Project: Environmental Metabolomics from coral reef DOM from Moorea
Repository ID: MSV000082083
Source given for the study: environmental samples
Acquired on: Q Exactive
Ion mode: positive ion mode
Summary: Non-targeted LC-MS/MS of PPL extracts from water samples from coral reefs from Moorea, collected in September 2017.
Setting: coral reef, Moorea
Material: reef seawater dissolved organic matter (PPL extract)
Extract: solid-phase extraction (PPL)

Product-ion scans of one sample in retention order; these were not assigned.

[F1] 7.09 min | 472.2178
- 405.152/100
- 423.168/96
- 377.159/84
- 345.133/78
- 437.181/67
- 359.149/66
- 391.136/64
- 317.138/60
- 299.127/57
- 373.128/57

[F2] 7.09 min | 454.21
- 405.153/100
- 359.149/95
- 419.166/94
- 387.144/74
- 327.122/65
- 437.179/55
- 313.143/54
- 299.127/54
- 341.138/53
- 377.160/47

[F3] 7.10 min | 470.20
- 421.142/100
- 375.141/94
- 403.131/76
- 343.117/73
- 435.152/72
- 315.122/60
- 403.185/60
- 357.170/59
- 361.127/59
- 393.153/58

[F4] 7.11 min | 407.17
- 407.169/100
- 329.138/34
- 375.141/29
- 241.123/26
- 227.107/25
- 347.149/24
- 315.123/23
- 283.133/22
- 269.117/21
- 389.155/21

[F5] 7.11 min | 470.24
- 421.141/100
- 375.142/85
- 315.122/69
- 357.170/66
- 403.130/65
- 393.152/65
- 403.184/62
- 435.204/61
- 329.138/55
- 435.152/54

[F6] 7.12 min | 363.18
- 363.180/100
- 345.170/59
- 285.149/52
- 257.153/45
- 317.175/40
- 299.164/39
- 285.112/39
- 303.159/39
- 331.153/38
- 229.122/38

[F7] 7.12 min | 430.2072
- 381.154/100
- 335.148/93
- 363.144/84
- 395.169/68
- 303.122/68
- 317.138/58
- 321.133/58
- 257.117/51
- 275.127/49
- 261.112/46

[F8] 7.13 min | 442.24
- 393.154/100
- 183.102/97
- 117.091/88
- 347.149/88
- 375.143/82
- 407.166/74
- 123.080/74
- 315.122/69
- 329.138/67
- 365.159/60

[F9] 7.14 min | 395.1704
- 395.170/100
- 317.139/63
- 257.117/62
- 285.112/46
- 299.128/42
- 271.133/40
- 229.123/39
- 363.146/39
- 215.106/39
- 377.156/37

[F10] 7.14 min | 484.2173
- 389.159/100
- 435.164/95
- 417.151/89
- 357.133/85
- 449.176/80
- 371.148/71
- 343.154/69
- 375.144/65
- 329.138/58
- 467.192/55

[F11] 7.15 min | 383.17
- 305.138/100
- 245.117/95
- 273.112/94
- 287.128/87
- 231.101/86
- 227.107/83
- 333.133/75
- 291.122/69
- 259.134/65
- 351.142/65

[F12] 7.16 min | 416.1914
- 367.139/100
- 321.133/97
- 289.107/76
- 349.128/71
- 261.112/70
- 381.154/69
- 339.144/68
- 307.117/68
- 349.165/57
- 279.123/53

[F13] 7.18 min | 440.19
- 405.198/100
- 345.170/90
- 391.132/87
- 137.060/85
- 373.165/82
- 423.156/82
- 345.133/69
- 327.159/65
- 405.152/64
- 391.185/63

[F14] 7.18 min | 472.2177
- 423.165/100
- 405.154/97
- 345.133/86
- 377.161/82
- 359.149/77
- 437.181/72
- 317.138/68
- 299.127/66
- 327.122/62
- 363.144/62

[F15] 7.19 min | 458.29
- 458.291/100
- 409.146/35
- 363.145/32
- 315.158/29
- 297.148/26
- 391.138/25
- 303.123/24
- 331.118/24
- 349.129/22
- 285.112/22

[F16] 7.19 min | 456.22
- 389.162/100
- 361.165/79
- 407.177/76
- 329.138/66
- 343.154/66
- 421.190/60
- 301.143/51
- 347.149/48
- 283.133/48
- 407.131/46

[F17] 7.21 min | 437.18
- 437.183/100
- 359.149/25
- 387.138/24
- 239.107/24
- 299.128/24
- 405.152/22
- 313.143/22
- 257.117/22
- 378.091/20
- 341.142/19

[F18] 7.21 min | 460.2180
- 393.155/100
- 365.160/96
- 411.168/86
- 333.133/85
- 347.149/71
- 305.138/70
- 301.107/65
- 351.144/65
- 379.138/64
- 425.184/63

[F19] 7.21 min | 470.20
- 421.142/100
- 375.143/88
- 343.117/72
- 403.129/69
- 357.171/68
- 403.184/67
- 375.181/67
- 435.162/61
- 315.123/61
- 357.133/54

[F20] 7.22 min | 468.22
- 433.189/100
- 419.175/90
- 401.160/78
- 373.168/75
- 355.154/61
- 341.138/58
- 451.203/57
- 313.143/56
- 327.158/45
- 405.146/43

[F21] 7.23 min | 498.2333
- 449.190/100
- 431.173/96
- 403.180/90
- 385.165/89
- 463.199/87
- 371.152/76
- 325.144/69
- 445.183/63
- 343.154/62
- 413.159/57

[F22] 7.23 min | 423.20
- 313.142/100
- 391.134/92
- 285.112/89
- 327.158/88
- 295.238/86
- 299.126/82
- 345.170/81
- 253.123/77
- 299.163/70
- 239.108/70

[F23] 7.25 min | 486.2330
- 419.173/100
- 359.150/98
- 373.165/89
- 437.191/84
- 451.206/74
- 377.163/73
- 313.144/68
- 377.119/65
- 391.182/63
- 391.131/61

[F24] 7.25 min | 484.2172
- 417.152/100
- 435.164/93
- 389.159/92
- 449.175/92
- 329.137/65
- 371.148/63
- 357.133/61
- 375.144/49
- 407.172/49
- 311.127/46

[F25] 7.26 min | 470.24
- 375.141/100
- 315.122/94
- 403.183/92
- 421.140/89
- 343.117/79
- 329.138/74
- 403.128/73
- 357.171/67
- 343.155/66
- 435.152/65

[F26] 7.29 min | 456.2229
- 421.189/100
- 407.175/97
- 389.161/97
- 361.165/89
- 329.138/78
- 343.154/77
- 301.143/58
- 311.127/56
- 283.133/55
- 379.133/50

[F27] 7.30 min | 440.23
- 405.198/100
- 373.165/95
- 345.170/91
- 391.182/90
- 391.131/78
- 423.155/77
- 327.159/75
- 345.133/72
- 363.142/68
- 377.157/62

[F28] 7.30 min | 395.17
- 395.169/100
- 317.138/62
- 257.117/51
- 229.122/49
- 271.133/43
- 363.142/42
- 285.112/40
- 299.128/39
- 215.107/38
- 173.096/38

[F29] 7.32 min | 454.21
- 359.149/100
- 405.153/92
- 437.179/80
- 419.162/72
- 387.139/71
- 377.160/66
- 341.138/58
- 345.133/58
- 419.209/55
- 299.127/52

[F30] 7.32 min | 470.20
- 375.143/100
- 421.142/93
- 403.183/74
- 343.118/72
- 315.123/66
- 357.171/59
- 403.137/58
- 435.203/55
- 361.127/51
- 375.182/50

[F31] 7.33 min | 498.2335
- 431.171/100
- 463.198/89
- 403.179/77
- 449.188/77
- 385.164/73
- 389.162/67
- 371.149/66
- 325.143/59
- 357.171/57
- 353.138/54

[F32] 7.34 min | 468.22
- 433.187/100
- 419.174/93
- 373.164/83
- 401.161/77
- 451.203/77
- 341.138/56
- 359.149/52
- 313.143/51
- 355.154/50
- 299.127/49

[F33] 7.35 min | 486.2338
- 437.190/100
- 419.175/93
- 391.181/91
- 359.149/86
- 341.139/76
- 451.203/71
- 313.144/71
- 377.162/67
- 331.154/64
- 373.165/63

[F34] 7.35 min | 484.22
- 435.163/100
- 389.161/88
- 417.149/77
- 449.174/65
- 357.135/64
- 375.146/63
- 269.118/59
- 371.146/58
- 343.156/56
- 329.140/53

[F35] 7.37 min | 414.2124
- 365.160/100
- 379.177/77
- 319.154/76
- 347.149/69
- 287.128/63
- 301.143/54
- 397.191/45
- 259.133/44
- 241.122/43
- 273.149/40

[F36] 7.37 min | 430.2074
- 381.155/100
- 363.144/97
- 303.122/82
- 335.149/79
- 321.133/79
- 317.138/76
- 395.169/73
- 275.128/73
- 261.112/61
- 353.160/59

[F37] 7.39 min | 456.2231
- 407.175/100
- 389.160/89
- 421.188/79
- 361.165/71
- 329.138/71
- 301.143/63
- 343.154/55
- 361.128/50
- 347.149/46
- 283.133/46

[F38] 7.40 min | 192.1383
- 192.138/100
- 119.049/77
- 100.076/14

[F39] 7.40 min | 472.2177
- 423.167/100
- 405.152/86
- 345.134/84
- 377.161/76
- 363.144/67
- 437.179/63
- 359.149/63
- 299.127/61
- 317.138/59
- 327.122/59

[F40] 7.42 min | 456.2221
- 407.175/100
- 389.160/92
- 329.138/89
- 421.188/79
- 361.165/77
- 343.154/64
- 347.149/60
- 301.143/59
- 283.132/52
- 379.178/51

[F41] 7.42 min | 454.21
- 359.149/100
- 405.151/100
- 387.141/99
- 377.161/75
- 437.177/74
- 419.162/72
- 341.176/66
- 299.128/64
- 327.123/63
- 345.134/62

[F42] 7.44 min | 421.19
- 421.185/100
- 343.154/31
- 389.161/28
- 283.133/27
- 371.149/25
- 311.128/23
- 255.137/23
- 241.123/22
- 297.148/21
- 329.139/21

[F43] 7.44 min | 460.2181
- 393.153/100
- 333.133/100
- 411.168/97
- 365.160/95
- 351.144/81
- 305.138/77
- 273.112/69
- 379.137/67
- 347.149/65
- 287.128/63

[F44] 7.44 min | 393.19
- 393.192/100
- 375.182/80
- 315.159/78
- 297.148/75
- 255.138/72
- 283.133/67
- 361.167/66
- 269.117/64
- 315.122/63
- 227.108/63

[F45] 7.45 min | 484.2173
- 435.162/100
- 389.158/82
- 417.150/76
- 357.133/69
- 449.175/68
- 329.138/65
- 371.147/54
- 343.154/52
- 269.118/52
- 297.112/51

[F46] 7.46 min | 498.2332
- 463.195/100
- 449.186/99
- 403.178/91
- 371.149/81
- 431.169/76
- 385.162/68
- 325.143/58
- 357.170/55
- 343.155/54
- 311.127/54

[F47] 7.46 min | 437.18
- 437.179/100
- 405.151/25
- 359.149/22
- 299.128/22
- 327.122/19
- 239.107/18
- 341.175/18
- 345.134/17
- 257.118/17
- 327.160/17

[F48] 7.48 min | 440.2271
- 405.198/100
- 391.176/80
- 345.170/78
- 373.167/74
- 391.137/68
- 345.133/58
- 327.159/55
- 405.152/54
- 387.179/54
- 313.143/52

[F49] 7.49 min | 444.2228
- 377.161/100
- 317.138/94
- 349.165/86
- 395.177/78
- 335.149/68
- 289.143/61
- 395.133/61
- 331.154/58
- 289.107/58
- 335.112/57

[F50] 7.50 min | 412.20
- 377.196/100
- 345.170/93
- 317.175/64
- 363.143/59
- 317.138/51
- 395.170/41
- 345.133/37
- 377.158/34
- 257.117/32
- 335.149/31

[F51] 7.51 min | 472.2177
- 423.166/100
- 405.151/79
- 377.160/78
- 345.133/77
- 363.144/70
- 317.138/61
- 437.178/61
- 285.112/57
- 303.122/53
- 395.172/52

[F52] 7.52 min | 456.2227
- 407.173/100
- 361.165/81
- 389.160/75
- 329.138/71
- 421.188/69
- 379.178/54
- 343.154/53
- 301.143/52
- 283.133/51
- 347.149/50

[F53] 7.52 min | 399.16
- 399.164/100
- 295.114/35
- 209.079/30
- 213.074/21
- 261.112/17
- 215.107/17
- 289.107/16
- 247.096/16
- 201.091/16
- 303.159/16

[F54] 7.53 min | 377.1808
- 359.186/100
- 345.136/100
- 299.128/98
- 299.164/91
- 285.149/83
- 317.139/80
- 271.133/77
- 87.044/75
- 155.070/75
- 197.097/71

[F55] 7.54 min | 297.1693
- 237.112/100
- 205.086/87
- 279.159/63
- 177.091/60
- 219.138/56
- 247.133/48
- 161.133/47
- 201.127/46
- 297.170/46
- 133.101/43

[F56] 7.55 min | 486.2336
- 419.174/100
- 391.179/88
- 437.190/85
- 451.201/84
- 359.149/80
- 341.138/69
- 377.163/67
- 373.165/64
- 331.154/63
- 327.122/62

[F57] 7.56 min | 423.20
- 313.140/100
- 345.167/78
- 267.138/77
- 327.157/74
- 405.192/72
- 285.146/72
- 299.161/69
- 253.123/69
- 243.101/64
- 423.200/62

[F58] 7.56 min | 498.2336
- 431.169/100
- 449.185/83
- 463.199/70
- 403.175/67
- 343.154/63
- 353.138/56
- 385.164/55
- 371.150/49
- 283.133/47
- 325.144/44

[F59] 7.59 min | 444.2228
- 377.160/100
- 395.171/90
- 317.138/79
- 395.132/69
- 345.133/66
- 409.190/66
- 363.144/65
- 331.154/62
- 349.165/62
- 299.128/60

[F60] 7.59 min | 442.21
- 347.149/100
- 393.151/83
- 375.144/80
- 407.164/73
- 315.122/69
- 365.159/64
- 287.128/64
- 410.183/60
- 333.133/58
- 329.138/55

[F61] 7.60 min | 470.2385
- 421.140/100
- 403.183/80
- 375.143/79
- 375.181/72
- 343.154/71
- 435.203/70
- 403.137/68
- 357.170/67
- 343.117/62
- 435.161/62

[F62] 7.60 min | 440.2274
- 391.176/100
- 373.165/95
- 327.159/80
- 345.170/79
- 391.137/78
- 405.196/78
- 313.143/64
- 363.142/59
- 331.154/55
- 271.133/54

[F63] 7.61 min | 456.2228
- 389.160/100
- 407.175/95
- 361.165/86
- 421.187/82
- 329.138/79
- 343.154/65
- 301.143/62
- 347.149/58
- 375.143/57
- 315.122/53

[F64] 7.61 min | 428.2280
- 379.138/100
- 379.176/98
- 361.165/94
- 333.170/82
- 393.197/80
- 301.143/75
- 351.144/72
- 333.133/71
- 315.159/69
- 319.154/62

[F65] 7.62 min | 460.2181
- 333.133/100
- 411.167/87
- 365.159/83
- 393.153/70
- 273.112/68
- 351.107/66
- 305.138/66
- 319.117/65
- 379.138/64
- 287.128/62

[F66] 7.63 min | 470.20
- 421.141/100
- 403.181/96
- 375.181/89
- 375.143/83
- 343.154/78
- 357.170/69
- 393.151/69
- 435.153/68
- 315.159/68
- 315.122/66

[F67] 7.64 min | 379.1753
- 379.175/100
- 301.143/64
- 347.150/58
- 241.122/54
- 287.128/48
- 319.154/45
- 283.132/42
- 227.108/42
- 269.117/42
- 329.138/41

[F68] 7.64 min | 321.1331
- 217.050/100
- 289.107/49
- 321.133/15

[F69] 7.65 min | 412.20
- 363.144/100
- 317.138/72
- 345.133/69
- 377.159/64
- 335.149/61
- 395.166/59
- 285.112/49
- 345.171/48
- 303.122/46
- 257.117/44

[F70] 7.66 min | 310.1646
- 250.144/100
- 278.138/37
- 310.165/17
- 246.112/15
- 190.123/14
- 218.117/9

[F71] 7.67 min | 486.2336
- 437.187/100
- 419.172/91
- 359.149/88
- 391.178/77
- 373.167/68
- 313.143/66
- 341.139/65
- 451.198/64
- 317.139/61
- 299.127/61

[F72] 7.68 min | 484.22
- 435.160/100
- 389.158/97
- 357.133/91
- 417.148/89
- 329.138/79
- 449.172/75
- 375.143/72
- 343.155/62
- 407.169/61
- 311.127/58

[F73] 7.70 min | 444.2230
- 395.176/100
- 317.138/99
- 377.160/94
- 349.165/87
- 335.149/74
- 257.117/71
- 271.133/69
- 395.132/67
- 331.154/66
- 289.143/65

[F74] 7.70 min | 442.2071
- 393.153/100
- 347.149/72
- 375.143/61
- 333.133/60
- 407.163/54
- 375.181/49
- 287.128/49
- 315.122/46
- 365.160/43
- 329.138/41

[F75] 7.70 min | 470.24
- 421.138/100
- 343.155/100
- 421.187/97
- 403.181/90
- 375.143/88
- 325.143/75
- 283.133/74
- 375.182/74
- 435.208/74
- 315.122/71

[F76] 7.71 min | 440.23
- 373.165/100
- 391.176/99
- 345.170/93
- 405.195/92
- 391.137/64
- 327.159/64
- 313.143/62
- 363.142/54
- 423.202/53
- 285.148/53

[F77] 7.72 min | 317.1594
- 141.055/100
- 243.123/96
- 187.060/82
- 159.065/36
- 257.138/31
- 97.065/19
- 197.117/17
- 239.127/16
- 285.133/15
- 123.044/11

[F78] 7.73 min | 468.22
- 419.171/100
- 373.165/76
- 401.158/76
- 451.196/71
- 433.181/67
- 341.139/66
- 359.150/62
- 355.153/52
- 295.132/52
- 391.180/47

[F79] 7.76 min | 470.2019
- 403.179/100
- 421.187/87
- 435.209/84
- 375.181/82
- 375.143/79
- 421.147/76
- 315.122/72
- 343.155/68
- 343.117/65
- 361.166/64

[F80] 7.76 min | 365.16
- 365.158/100
- 287.128/47
- 227.107/44
- 287.164/43
- 305.138/42
- 333.170/38
- 259.133/37
- 273.113/36
- 199.112/35
- 245.117/35

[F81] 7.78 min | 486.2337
- 419.169/100
- 437.186/99
- 359.149/97
- 391.177/87
- 299.127/75
- 451.198/71
- 387.143/63
- 313.143/62
- 377.160/62
- 341.138/59

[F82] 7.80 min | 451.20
- 451.203/100
- 313.143/26
- 327.160/21
- 341.139/20
- 355.154/19
- 285.148/18
- 157.101/18
- 267.138/17
- 215.107/17
- 373.161/17

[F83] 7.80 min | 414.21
- 365.160/100
- 319.154/73
- 347.149/69
- 287.128/56
- 379.175/47
- 305.138/46
- 259.133/45
- 301.143/43
- 397.190/38
- 273.148/38

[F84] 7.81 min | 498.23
- 449.182/100
- 403.175/74
- 431.166/71
- 192.138/70
- 463.189/62
- 343.154/57
- 325.143/51
- 371.150/50
- 311.127/47
- 421.192/45

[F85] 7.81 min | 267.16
- 165.091/100
- 235.133/61
- 207.138/52
- 267.159/42
- 217.123/29
- 207.102/25
- 175.076/21
- 189.127/21
- 193.122/20
- 147.081/19

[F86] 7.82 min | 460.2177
- 351.144/100
- 333.133/100
- 273.112/95
- 365.160/90
- 411.166/89
- 393.153/88
- 305.138/78
- 379.139/77
- 319.117/76
- 361.128/70

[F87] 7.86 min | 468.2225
- 419.173/100
- 373.164/80
- 401.157/69
- 433.183/69
- 313.143/55
- 359.148/54
- 451.199/52
- 391.179/49
- 253.123/47
- 355.153/47

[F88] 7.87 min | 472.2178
- 423.163/100
- 377.159/83
- 345.133/81
- 363.144/76
- 317.138/73
- 405.149/68
- 285.112/63
- 391.134/56
- 437.175/56
- 303.122/51

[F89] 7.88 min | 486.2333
- 437.187/100
- 391.178/88
- 419.171/81
- 359.149/79
- 299.127/78
- 341.138/68
- 451.202/66
- 313.144/65
- 327.123/64
- 317.138/61

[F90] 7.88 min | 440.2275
- 440.228/100
- 391.176/100
- 373.165/91
- 405.194/74
- 345.170/72
- 391.137/61
- 313.143/58
- 327.159/54
- 331.154/51
- 285.148/50

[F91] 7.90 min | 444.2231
- 395.174/100
- 377.160/94
- 317.138/85
- 349.165/83
- 335.148/69
- 345.134/61
- 289.143/57
- 363.145/55
- 257.117/52
- 331.154/52

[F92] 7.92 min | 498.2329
- 449.181/100
- 403.178/80
- 431.165/76
- 371.149/67
- 463.193/63
- 389.162/60
- 421.188/49
- 311.128/47
- 385.162/44
- 413.155/43

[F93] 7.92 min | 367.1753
- 367.176/100
- 289.143/86
- 229.122/77
- 275.128/64
- 257.117/62
- 317.139/61
- 307.154/60
- 215.107/59
- 335.150/53
- 187.112/52

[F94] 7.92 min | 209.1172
- 209.117/100
- 191.107/96
- 167.107/46
- 149.096/32
- 131.086/29
- 177.091/26
- 123.080/22
- 163.112/21
- 121.101/17
- 107.085/15

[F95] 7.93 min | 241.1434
- 209.117/100
- 191.107/38
- 167.107/23
- 177.091/12
- 131.086/10
- 123.080/9
- 163.112/8
- 159.081/8
- 149.096/8
- 107.086/6

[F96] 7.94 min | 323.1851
- 185.132/100
- 227.143/100
- 231.102/97
- 273.148/86
- 145.101/82
- 255.138/68
- 157.101/68
- 245.154/67
- 199.148/63
- 159.117/59

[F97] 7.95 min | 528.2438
- 229.143/100
- 461.180/65
- 401.159/62
- 493.208/51
- 419.176/50
- 109.065/44
- 107.086/42
- 281.118/42
- 447.165/41
- 83.049/41

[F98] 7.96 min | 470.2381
- 403.179/100
- 343.154/77
- 421.187/74
- 421.147/69
- 435.209/69
- 279.121/63
- 357.170/63
- 375.183/62
- 315.123/59
- 361.127/59

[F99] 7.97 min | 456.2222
- 407.172/100
- 329.138/92
- 389.158/86
- 361.165/78
- 199.133/62
- 347.149/61
- 379.178/59
- 421.184/59
- 301.143/58
- 287.127/47

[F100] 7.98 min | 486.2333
- 437.183/100
- 359.149/97
- 419.169/81
- 391.176/69
- 313.143/67
- 377.162/67
- 299.127/66
- 373.164/59
- 331.154/58
- 327.122/57

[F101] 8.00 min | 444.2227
- 395.174/100
- 377.159/99
- 317.139/88
- 349.165/78
- 335.149/73
- 345.134/63
- 363.145/62
- 299.127/61
- 289.143/59
- 257.118/56

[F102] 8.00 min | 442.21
- 393.154/100
- 347.148/52
- 315.122/49
- 365.159/44
- 333.133/43
- 407.162/42
- 375.143/41
- 287.128/39
- 375.181/36
- 301.143/35

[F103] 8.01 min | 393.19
- 393.191/100
- 315.159/92
- 283.133/62
- 255.138/59
- 343.154/58
- 301.143/57
- 361.165/56
- 241.123/50
- 144.065/49
- 287.128/49

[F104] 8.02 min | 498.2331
- 449.182/100
- 403.175/93
- 371.149/74
- 431.166/71
- 389.160/70
- 343.154/66
- 463.192/63
- 283.133/59
- 385.163/58
- 311.128/57

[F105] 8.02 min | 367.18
- 367.176/100
- 289.143/84
- 229.123/65
- 257.118/62
- 317.138/58
- 275.128/56
- 335.149/56
- 307.154/54
- 187.112/53
- 243.138/52

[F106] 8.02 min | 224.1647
- 224.165/100
- 206.154/61
- 164.107/20
- 178.122/4
- 152.107/3
- 163.099/3

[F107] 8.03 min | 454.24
- 405.148/100
- 419.215/84
- 359.186/83
- 387.185/81
- 359.148/72
- 327.122/66
- 405.192/61
- 331.154/60
- 377.159/59
- 419.167/56

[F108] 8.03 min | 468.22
- 419.169/100
- 373.164/77
- 401.155/72
- 341.139/71
- 359.149/65
- 451.195/63
- 433.177/53
- 299.127/52
- 134.096/51
- 355.154/50

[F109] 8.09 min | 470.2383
- 421.195/100
- 343.154/90
- 403.179/87
- 375.181/83
- 421.146/71
- 361.126/61
- 301.143/58
- 361.167/57
- 389.159/57
- 435.209/54

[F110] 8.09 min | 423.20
- 423.206/100
- 313.143/89
- 345.170/88
- 373.165/78
- 285.149/75
- 391.179/72
- 215.107/63
- 327.160/63
- 285.112/62
- 253.123/61

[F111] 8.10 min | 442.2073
- 393.153/100
- 375.181/70
- 393.193/69
- 333.133/68
- 347.149/68
- 287.128/59
- 347.186/53
- 361.128/51
- 315.122/50
- 329.175/50

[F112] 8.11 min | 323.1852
- 273.148/100
- 245.154/48
- 255.138/31
- 145.101/11
- 227.143/11
- 189.091/11
- 231.138/10
- 157.101/10
- 231.102/8
- 159.117/8

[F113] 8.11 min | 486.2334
- 437.186/100
- 419.169/83
- 359.149/80
- 391.177/68
- 299.127/64
- 387.141/61
- 327.123/58
- 405.152/55
- 377.163/50
- 331.154/50

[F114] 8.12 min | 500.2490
- 433.191/100
- 355.154/66
- 373.166/65
- 451.198/65
- 401.160/55
- 299.127/55
- 341.139/53
- 331.154/52
- 405.196/48
- 313.143/48

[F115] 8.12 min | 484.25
- 435.158/100
- 417.200/80
- 357.133/76
- 389.156/76
- 375.143/62
- 431.208/60
- 417.142/55
- 329.137/53
- 311.127/50
- 343.155/49

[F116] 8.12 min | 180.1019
- 180.102/100
- 152.071/87
- 137.047/28
- 165.078/24
- 120.044/6

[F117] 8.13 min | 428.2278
- 379.176/100
- 361.165/84
- 333.170/74
- 301.143/74
- 393.193/61
- 379.137/61
- 319.154/57
- 273.148/49
- 315.158/48
- 351.143/45

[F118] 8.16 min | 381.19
- 229.122/100
- 271.133/87
- 243.138/86
- 285.149/83
- 289.143/80
- 303.159/78
- 349.165/78
- 225.128/66
- 257.154/65
- 243.101/61
